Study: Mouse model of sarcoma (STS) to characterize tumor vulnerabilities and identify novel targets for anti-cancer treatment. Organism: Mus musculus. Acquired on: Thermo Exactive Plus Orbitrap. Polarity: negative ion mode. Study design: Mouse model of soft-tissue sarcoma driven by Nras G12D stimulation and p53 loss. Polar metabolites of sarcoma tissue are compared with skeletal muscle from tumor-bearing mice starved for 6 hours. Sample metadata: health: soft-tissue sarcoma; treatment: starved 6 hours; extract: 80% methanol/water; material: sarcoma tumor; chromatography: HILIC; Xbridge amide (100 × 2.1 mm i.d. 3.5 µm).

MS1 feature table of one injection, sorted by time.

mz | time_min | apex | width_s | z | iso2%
285.062 | 3.63 | 1.6e4 | 13 | - | -
164.035 | 3.63 | 1.6e4 | 51 | - | -
260.023 | 3.63 | 1.6e4 | 9 | - | -
204.008 | 3.63 | 1.6e4 | 14 | - | -
265.120 | 3.63 | 1.6e4 | 8 | - | -
268.044 | 3.63 | 1.5e4 | 9 | - | -
132.030 | 3.63 | 1.5e4 | 15 | - | -
317.099 | 3.63 | 1.5e4 | 17 | - | -
324.051 | 3.63 | 1.5e4 | 19 | - | -
113.036 | 3.63 | 1.4e4 | 24 | - | -
173.046 | 3.63 | 1.4e4 | 15 | - | -
132.012 | 3.63 | 1.3e4 | 22 | - | -
215.140 | 3.63 | 1.3e4 | 9 | - | -
249.092 | 3.63 | 1.2e4 | 13 | - | -
135.012 | 3.63 | 1.2e4 | 5 | - | -
304.035 | 3.63 | 1.1e4 | 18 | - | -
225.088 | 3.63 | 1.1e4 | 15 | - | -
131.024 | 3.63 | 6.5e3 | 15 | - | -
225.055 | 3.65 | 8.7e4 | 15 | - | -
149.045 | 3.65 | 7.6e4 | 30 | - | -
201.124 | 3.65 | 6.0e4 | 14 | - | -
159.066 | 3.65 | 3.2e4 | 19 | - | -
129.056 | 3.65 | 2.7e4 | 222 | - | -
154.016 | 3.65 | 2.6e4 | 5 | - | -
896.570 | 3.65 | 2.2e4 | 18 | - | -
342.568 | 3.65 | 2.0e4 | 18 | - | -
289.037 | 3.65 | 1.6e4 | 17 | - | -
233.047 | 3.65 | 1.5e4 | 8 | - | -
891.560 | 3.65 | 1.5e4 | 18 | - | -
86.025 | 3.65 | 1.4e4 | 44 | - | -
112.955 | 3.65 | 1.3e4 | 34 | - | -
88.012 | 3.65 | 1.2e4 | 19 | - | -
129.032 | 3.65 | 1.2e4 | 13 | - | -
311.169 | 3.65 | 1.1e4 | 10 | - | -
865.544 | 3.65 | 1.1e4 | 18 | - | -
84.045 | 3.65 | 1.0e4 | 17 | - | -
327.057 | 3.65 | 6.3e3 | 15 | - | -
94.981 | 3.67 | 2.5e5 | 10 | - | -
205.160 | 3.67 | 1.8e4 | 133 | - | -
79.957 | 3.67 | 1.6e4 | 21 | - | -
